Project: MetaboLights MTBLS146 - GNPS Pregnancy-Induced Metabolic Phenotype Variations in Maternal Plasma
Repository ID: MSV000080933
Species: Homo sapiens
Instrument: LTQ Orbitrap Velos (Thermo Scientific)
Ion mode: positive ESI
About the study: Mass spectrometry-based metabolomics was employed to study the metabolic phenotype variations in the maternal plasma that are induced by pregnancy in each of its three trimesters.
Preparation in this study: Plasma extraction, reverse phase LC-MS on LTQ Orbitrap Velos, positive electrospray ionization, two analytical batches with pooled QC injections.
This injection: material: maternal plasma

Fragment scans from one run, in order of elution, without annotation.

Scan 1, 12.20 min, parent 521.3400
m/e  Rel. Int.
502.6642  999
503.4948  512

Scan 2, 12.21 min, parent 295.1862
m/e  Rel. Int.
183.0686  478
232.8823  999
233.8358  95
238.2274  60
251.2428  56
263.2411  128
264.1806  60
265.0820  145
267.2848  76
277.2491  225

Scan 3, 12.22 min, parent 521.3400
m/e  Rel. Int.
502.5981  999
503.3223  323

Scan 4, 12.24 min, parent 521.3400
m/e  Rel. Int.
185.1924  60
503.5768  999

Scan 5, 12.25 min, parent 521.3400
m/e  Rel. Int.
502.6110  999
503.4360  903
504.3280  43

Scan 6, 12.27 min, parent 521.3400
m/e  Rel. Int.
502.6793  999
503.4276  375

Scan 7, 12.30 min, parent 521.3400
m/e  Rel. Int.
502.6790  999
503.4023  339

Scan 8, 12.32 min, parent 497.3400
m/e  Rel. Int.
185.1248  44
478.6559  999
479.4543  437

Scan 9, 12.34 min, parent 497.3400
m/e  Rel. Int.
184.0894  999
185.0432  62
479.4034  514

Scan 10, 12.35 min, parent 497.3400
m/e  Rel. Int.
184.1036  337
478.6580  999
479.4312  256

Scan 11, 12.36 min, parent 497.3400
m/e  Rel. Int.
184.0953  313
478.4884  999
479.3824  341

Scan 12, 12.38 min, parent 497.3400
m/e  Rel. Int.
184.1228  999
185.1148  86
479.4083  907

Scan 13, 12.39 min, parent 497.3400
m/e  Rel. Int.
184.0927  999
185.0873  76
479.3883  739

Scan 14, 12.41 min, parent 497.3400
m/e  Rel. Int.
184.1090  999
185.0732  82
479.3965  780

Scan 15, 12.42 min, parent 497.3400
m/e  Rel. Int.
184.0914  999
185.0685  76
479.4138  705

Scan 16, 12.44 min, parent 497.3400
m/e  Rel. Int.
184.1143  999
185.0908  83
479.4157  853

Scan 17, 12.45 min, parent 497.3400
m/e  Rel. Int.
184.0749  999
185.0612  70
479.3618  829

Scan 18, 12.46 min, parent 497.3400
m/e  Rel. Int.
184.0943  260
478.5691  999
479.4517  273

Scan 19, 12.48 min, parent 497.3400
m/e  Rel. Int.
184.0686  511
185.0568  59
478.3753  999
479.3311  669

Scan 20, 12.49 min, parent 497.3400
m/e  Rel. Int.
184.0833  489
185.0645  52
478.3524  999
479.3125  685

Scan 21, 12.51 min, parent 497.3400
m/e  Rel. Int.
184.1047  999
185.0779  83
479.3727  956

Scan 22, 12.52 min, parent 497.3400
m/e  Rel. Int.
184.0677  546
185.0787  62
478.4053  999
479.3295  764

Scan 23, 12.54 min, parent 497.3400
m/e  Rel. Int.
184.0704  508
185.0244  59
478.3786  999
479.3375  729

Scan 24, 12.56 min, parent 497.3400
m/e  Rel. Int.
184.0653  477
185.0450  50
478.3959  999
479.3449  591

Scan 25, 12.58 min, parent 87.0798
m/e  Rel. Int.
55.0615  999
57.0934  147
69.0711  102

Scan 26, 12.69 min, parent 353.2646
m/e  Rel. Int.
216.1718  140
292.9652  710
297.2664  247
307.1740  289
309.3039  410
320.3048  400
321.2558  318
323.1295  999
325.0945  733
335.3475  948

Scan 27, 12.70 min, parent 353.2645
m/e  Rel. Int.
293.1338  994
297.3488  243
307.3073  258
309.2863  999
310.2284  217
311.2021  286
321.3878  586
323.0110  915
324.0516  386
325.0441  683

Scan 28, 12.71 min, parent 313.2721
m/e  Rel. Int.
95.0894  437
109.1246  351
111.1174  62
125.1507  78
137.1171  147
151.1457  87
165.1734  64
239.2514  424
257.2982  999
281.3041  131

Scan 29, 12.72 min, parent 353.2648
m/e  Rel. Int.
279.2260  388
293.1665  570
308.3746  629
309.3089  427
321.2910  384
322.9105  999
325.0360  567
325.9863  385
335.3673  571
336.4023  392

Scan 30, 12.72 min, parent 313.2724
m/e  Rel. Int.
95.1147  388
109.1459  398
123.1592  296
125.1238  78
137.1522  143
165.2042  82
221.2632  91
257.3227  999
281.3367  154

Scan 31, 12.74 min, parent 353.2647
m/e  Rel. Int.
293.0095  725
308.2563  487
309.1435  516
311.2892  301
321.2420  651
323.1417  999
325.2275  681
335.3800  558
339.1187  198
350.4065  185

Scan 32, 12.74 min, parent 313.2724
m/e  Rel. Int.
95.1088  370
97.1220  141
111.1435  81
123.1253  257
137.1645  159
151.1618  80
221.2515  85
239.2641  450
257.3110  999
281.2675  158

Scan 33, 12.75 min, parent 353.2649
m/e  Rel. Int.
285.1613  253
293.0522  823
295.3032  312
308.3563  349
309.2406  587
310.3052  280
321.2629  628
323.0305  416
325.1053  590
335.3725  999

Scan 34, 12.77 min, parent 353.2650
m/e  Rel. Int.
279.1905  311
281.2484  334
293.1490  999
308.3441  375
309.3099  561
311.2675  284
321.3784  444
322.8797  836
325.1601  694
338.4012  238

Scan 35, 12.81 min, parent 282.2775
m/e  Rel. Int.
95.1192  52
97.1363  51
135.1329  72
149.0952  107
163.1727  75
177.1765  52
198.1654  51
212.1971  48
247.2800  790
265.3011  999

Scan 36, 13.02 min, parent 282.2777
m/e  Rel. Int.
95.1136  49
111.1525  46
135.1125  61
149.1232  102
163.1410  73
177.1430  60
191.1247  48
198.1921  50
247.3077  751
265.3103  999

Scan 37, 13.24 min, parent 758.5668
m/e  Rel. Int.
478.3760  381
479.3496  129
496.3510  999
497.3509  343
502.3474  606
503.3246  220
504.3372  91
520.3262  163
575.5153  231
576.5497  110

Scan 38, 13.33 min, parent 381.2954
m/e  Rel. Int.
269.0632  381
321.3459  394
323.3434  212
325.1538  437
335.3378  302
336.3162  631
348.6520  331
349.3284  805
351.2513  200
363.2548  999

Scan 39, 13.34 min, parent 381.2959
m/e  Rel. Int.
265.2896  181
269.0906  352
321.2672  380
324.3531  256
325.2596  317
335.2908  604
336.3217  489
337.1390  255
349.2671  999
363.3424  672

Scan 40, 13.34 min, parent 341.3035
m/e  Rel. Int.
109.1395  249
111.1278  161
123.1262  213
125.1297  52
137.1436  145
151.1503  75
249.2937  95
267.3357  237
285.3560  999
295.2517  60

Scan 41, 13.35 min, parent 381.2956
m/e  Rel. Int.
210.0445  235
269.2429  390
321.2123  999
322.0895  181
324.2444  190
325.1530  388
335.3593  686
336.3860  532
349.3139  869
363.3242  539

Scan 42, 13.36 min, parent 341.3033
m/e  Rel. Int.
109.1354  999
123.1635  785
125.1548  168
137.1392  528
151.1753  289
165.1469  205
167.1826  148
201.1371  158
215.1790  191
249.3038  388

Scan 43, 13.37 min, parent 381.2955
m/e  Rel. Int.
269.0974  294
291.2670  214
317.1916  235
320.2794  239
321.3114  999
325.3627  384
335.3524  399
336.2735  471
349.2752  738
363.3121  864

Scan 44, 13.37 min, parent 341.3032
m/e  Rel. Int.
109.1356  253
111.1516  160
123.1401  210
137.1570  135
151.1592  72
165.2012  43
201.1613  44
267.3280  230
285.3419  999
309.3147  44

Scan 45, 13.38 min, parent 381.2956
m/e  Rel. Int.
269.0612  362
321.3462  999
325.7325  239
335.2792  289
336.3001  667
349.3515  879
353.2433  244
363.3737  815
364.7369  237
372.4225  229

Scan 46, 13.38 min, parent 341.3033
m/e  Rel. Int.
123.1542  999
125.1304  248
137.1400  728
151.1658  352
165.1777  211
187.1413  198
193.1934  184
201.1546  238
215.2217  197
309.3416  234

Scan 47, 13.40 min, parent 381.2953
m/e  Rel. Int.
269.1243  772
283.3052  242
311.6707  267
321.2649  940
336.3731  347
337.3313  336
345.2819  263
349.2633  833
353.1504  260
363.3796  999

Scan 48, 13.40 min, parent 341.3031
m/e  Rel. Int.
109.1193  247
111.1104  149
123.1266  218
125.1214  58
137.1555  149
151.1258  67
215.2141  47
249.2784  119
267.3014  225
285.3121  999

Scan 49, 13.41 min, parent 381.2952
m/e  Rel. Int.
235.0067  113
241.2238  237
271.2496  116
321.3418  999
323.3605  113
336.3035  193
337.3073  289
349.3080  237
363.3961  173
377.4135  134

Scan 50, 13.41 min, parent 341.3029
m/e  Rel. Int.
109.1200  265
111.1207  167
123.1097  202
125.1100  45
137.1489  134
151.1028  77
193.1700  40
201.2256  42
267.3003  265
285.3318  999

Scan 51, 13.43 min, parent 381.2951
m/e  Rel. Int.
239.2751  93
269.1674  125
321.3318  999
322.2451  150
323.3128  169
335.3629  345
349.3081  327
363.4338  517
364.4263  99
372.3964  101

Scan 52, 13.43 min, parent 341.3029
m/e  Rel. Int.
109.1343  233
123.1181  198
125.1365  49
137.1352  134
151.1444  72
201.1660  45
215.2438  49
249.2841  89
285.3482  999

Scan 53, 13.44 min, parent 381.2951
m/e  Rel. Int.
248.2168  428
269.1337  244
321.3675  887
337.3200  318
348.4283  264
349.2872  338
350.9691  293
353.3115  272
363.4143  999
364.3992  302

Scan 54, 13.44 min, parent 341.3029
m/e  Rel. Int.
109.1284  255
111.1486  155
123.1282  228
137.1556  132
165.1792  49
187.1111  50
201.1426  42
249.2819  73
267.3185  245
285.3539  999

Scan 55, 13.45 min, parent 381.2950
m/e  Rel. Int.
189.2028  183
269.0797  275
283.3315  375
321.3542  999
335.6529  270
348.2079  196
349.3383  775
351.1053  236
363.4280  915
365.4302  181

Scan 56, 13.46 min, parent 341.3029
m/e  Rel. Int.
109.1406  999
111.1500  598
123.1620  770
137.1640  508
151.1326  229
187.1268  144
201.1719  157
215.1946  143
249.2957  330
267.3164  974

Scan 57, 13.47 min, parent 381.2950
m/e  Rel. Int.
167.0217  218
269.1077  215
310.2309  194
321.2989  587
324.7819  279
335.2571  309
336.3422  755
345.4221  352
349.2805  537
363.3633  999

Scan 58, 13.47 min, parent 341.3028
m/e  Rel. Int.
109.1416  245
111.1191  155
123.1423  227
137.1280  138
151.1316  74
201.2313  53
215.2468  49
249.2817  112
267.3103  257
285.3310  999

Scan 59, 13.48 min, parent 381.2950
m/e  Rel. Int.
210.0938  151
321.3337  999
325.4041  244
335.3453  395
336.4144  174
337.3641  176
345.3605  223
348.4052  266
349.3582  373
363.4223  412

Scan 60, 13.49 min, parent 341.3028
m/e  Rel. Int.
109.1340  250
111.1334  165
123.1105  223
137.1121  155
151.1077  57
165.1259  50
215.1861  54
249.2768  97
267.3075  215
285.3342  999

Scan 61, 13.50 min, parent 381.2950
m/e  Rel. Int.
209.1556  112
237.1866  116
272.1619  148
283.3525  171
321.2446  999
324.1519  107
336.3336  189
349.3820  500
351.2648  109
363.3844  701

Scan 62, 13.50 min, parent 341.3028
m/e  Rel. Int.
109.1425  257
111.1512  150
123.1232  212
125.1545  57
137.1438  126
151.1344  60
201.1292  55
267.2840  228
285.3390  999

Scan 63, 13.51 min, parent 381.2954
m/e  Rel. Int.
210.1932  96
257.2202  80
283.3099  95
307.8697  131
321.3228  999
325.4021  156
337.3958  81
345.2635  109
349.3151  219
363.4323  323

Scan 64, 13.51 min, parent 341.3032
m/e  Rel. Int.
109.1485  242
111.1319  163
123.1660  209
137.1274  150
151.1812  65
187.1568  42
201.1746  45
249.3063  97
267.3121  228
285.3381  999

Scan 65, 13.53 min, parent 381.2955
m/e  Rel. Int.
269.2136  193
307.3610  195
335.3546  999
336.3222  300
337.3778  195
345.3592  535
346.3351  193
348.4152  191
349.4132  690
362.3789  285

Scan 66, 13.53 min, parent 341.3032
m/e  Rel. Int.
123.1351  214
137.1550  154
151.1469  71
165.1761  54
187.1166  48
201.1605  56
215.1809  44
285.3519  999

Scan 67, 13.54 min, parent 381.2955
m/e  Rel. Int.
210.1056  90
269.0876  169
283.3183  93
321.3565  999
321.9966  65
336.3381  313
339.1087  129
349.2404  228
350.7410  101
366.0413  92

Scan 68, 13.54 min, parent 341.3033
m/e  Rel. Int.
109.1123  999
111.1398  584
123.1203  718
125.1297  159
137.1129  470
165.0985  146
201.1327  178
215.1845  137
249.3058  294
267.3003  889

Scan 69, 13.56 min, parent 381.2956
m/e  Rel. Int.
283.2884  255
305.3568  182
321.3077  999
335.2578  539
336.1651  258
337.2185  242
345.2530  387
349.2563  719
363.4400  443
364.4200  197

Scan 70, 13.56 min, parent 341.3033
m/e  Rel. Int.
109.1353  999
111.1353  565
123.1396  833
137.1457  475
151.1408  256
173.1255  159
201.1659  169
215.1669  185
249.3137  405
267.3275  874

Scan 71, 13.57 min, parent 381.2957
m/e  Rel. Int.
237.1957  89
269.1186  78
283.3298  161
305.2892  78
321.2985  999
336.3127  119
345.3044  165
349.2385  412
350.0290  67
351.1974  109

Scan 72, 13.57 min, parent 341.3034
m/e  Rel. Int.
125.1561  155
137.1622  626
173.1884  123
187.1163  184
193.1917  143
201.1553  179
215.1837  164
249.3042  426
267.3044  999
309.3081  120

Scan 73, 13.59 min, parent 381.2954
m/e  Rel. Int.
210.1874  156
321.2591  999
323.2849  147
335.2521  491
345.3102  352
348.3165  153
349.2840  255
351.3241  148
353.2840  134
363.3363  412

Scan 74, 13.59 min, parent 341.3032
m/e  Rel. Int.
109.1417  271
123.1393  223
137.1544  142
151.1717  82
165.1703  45
187.1537  58
201.1508  48
267.3150  263
285.3508  999
309.3406  43

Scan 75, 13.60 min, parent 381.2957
m/e  Rel. Int.
279.2281  124
291.3209  112
320.1895  114
321.3373  999
325.2726  94
336.4075  197
345.4115  277
349.3690  526
363.3517  516
364.1595  99

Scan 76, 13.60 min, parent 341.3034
m/e  Rel. Int.
103.1401  154
123.1443  873
125.1642  196
151.1743  305
163.1609  130
179.1941  162
201.1482  154
215.2524  193
265.3172  123
267.3133  999

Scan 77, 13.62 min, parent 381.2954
m/e  Rel. Int.
321.2920  999
325.1233  107
335.3416  245
336.4057  294
337.3547  138
345.3551  281
349.4063  183
350.3041  94
351.3394  96
353.4196  100

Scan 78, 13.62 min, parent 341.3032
m/e  Rel. Int.
109.1406  251
123.1517  202
125.1488  52
137.1475  156
151.1747  77
187.0972  53
201.1643  48
215.2675  45
267.3089  249
285.3528  999

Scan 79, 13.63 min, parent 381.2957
m/e  Rel. Int.
269.2957  94
313.3738  45
321.2599  999
323.1812  95
325.3478  75
336.3060  110
345.2586  228
348.7114  97
349.4245  207
363.3621  221

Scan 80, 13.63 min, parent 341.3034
m/e  Rel. Int.
109.1173  999
111.1398  616
123.1190  839
125.1272  185
137.1634  464
151.1412  226
187.1474  183
249.3090  407
267.3318  988
309.3201  172

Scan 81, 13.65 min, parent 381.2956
m/e  Rel. Int.
269.1612  126
283.3397  186
305.3476  160
321.3747  999
322.2268  163
325.3121  213
335.2411  714
336.3862  237
345.3493  451
349.2166  323

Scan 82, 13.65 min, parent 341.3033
m/e  Rel. Int.
109.1254  254
111.1161  163
123.1233  214
125.1338  49
137.1439  138
151.1443  89
187.0657  48
249.2723  103
267.2830  242
285.3362  999

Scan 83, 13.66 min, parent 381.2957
m/e  Rel. Int.
255.3155  103
269.1485  95
305.2979  155
321.2994  999
335.2776  600
336.3962  150
345.4121  348
349.3271  287
363.3232  389
364.3407  116

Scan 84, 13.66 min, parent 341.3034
m/e  Rel. Int.
109.1311  248
111.1392  178
123.1394  232
125.0473  51
137.1429  142
151.1358  66
187.1768  49
201.2120  52
249.2924  107
285.3248  999

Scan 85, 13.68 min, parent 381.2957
m/e  Rel. Int.
255.2198  111
265.2265  67
269.2101  71
305.3648  70
321.2445  999
335.1988  172
336.3042  260
345.3176  178
349.2307  205
362.7744  113

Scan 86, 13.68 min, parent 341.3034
m/e  Rel. Int.
109.1395  999
123.1648  799
137.1707  511
151.1828  278
187.0790  160
201.1689  181
215.2039  172
249.3084  446
267.3226  982
309.3804  163

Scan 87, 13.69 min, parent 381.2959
m/e  Rel. Int.
210.2188  222
251.2723  257
255.2517  242
303.2987  222
335.2805  758
336.3105  523
337.3134  530
338.1441  213
345.2683  757
349.2687  999

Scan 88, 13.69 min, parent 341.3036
m/e  Rel. Int.
137.1743  999
165.2137  311
173.1461  240
179.2070  250
187.1801  331
201.1892  351
229.2685  273
295.3199  196
309.3446  444
323.3669  257

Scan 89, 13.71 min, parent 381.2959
m/e  Rel. Int.
255.2405  141
269.1086  92
283.3292  94
291.3166  104
321.3773  999
334.8199  112
345.4162  367
349.2351  149
363.4501  447
372.4258  89

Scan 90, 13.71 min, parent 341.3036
m/e  Rel. Int.
109.1265  245
111.1280  153
123.1067  207
125.1152  47
137.0909  162
151.1472  77
249.3035  81
267.2740  235
285.3487  999
309.2939  49

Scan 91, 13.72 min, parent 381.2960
m/e  Rel. Int.
255.3175  162
269.1165  111
283.3386  205
291.2544  105
321.2658  999
335.3123  191
336.2304  153
345.3430  451
349.2482  410
363.3706  600

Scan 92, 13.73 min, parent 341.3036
m/e  Rel. Int.
109.1032  233
111.1176  162
123.0994  222
137.0943  154
201.2029  43
215.1634  48
249.2816  101
267.2909  234
285.3313  999
309.3365  49

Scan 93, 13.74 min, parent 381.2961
m/e  Rel. Int.
210.1354  125
283.2968  226
321.2926  999
335.3546  354
336.2401  270
345.3153  338
348.6798  134
349.3955  333
351.1205  163
363.4495  660

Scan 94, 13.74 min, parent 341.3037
m/e  Rel. Int.
109.1037  999
111.1449  644
123.1299  858
125.1357  212
137.1450  525
151.1935  285
187.1531  226
201.0972  194
267.3340  999
309.3412  192

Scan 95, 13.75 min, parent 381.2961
m/e  Rel. Int.
210.1181  93
227.1615  64
283.3426  72
293.1753  92
321.2818  999
324.7270  120
335.3568  282
336.2018  194
349.2478  345
363.3658  574

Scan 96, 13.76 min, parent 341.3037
m/e  Rel. Int.
109.1475  273
111.1524  135
123.1362  215
137.1501  134
151.1682  65
215.2213  53
249.2970  82
267.3343  239
285.3420  999
309.3116  62

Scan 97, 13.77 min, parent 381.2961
m/e  Rel. Int.
210.0826  106
255.2895  128
291.0618  96
321.3019  999
325.1831  112
335.2603  197
336.3041  165
348.3554  133
349.3283  301
363.3620  568

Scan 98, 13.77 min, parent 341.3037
m/e  Rel. Int.
109.1233  283
123.1330  231
137.1776  148
151.1328  73
187.1001  53
215.2390  46
249.3114  113
267.3307  300
285.3419  999
309.2999  60

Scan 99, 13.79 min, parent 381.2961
m/e  Rel. Int.
255.2959  272
269.2497  201
283.2902  136
305.2697  163
321.2772  999
335.0842  248
336.1801  324
345.2976  457
349.2075  493
363.4186  849

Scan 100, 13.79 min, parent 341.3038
m/e  Rel. Int.
109.1465  884
123.1571  823
125.1524  178
151.1934  273
173.1238  167
187.1390  198
201.1214  210
215.2227  170
267.3288  999
309.3206  181
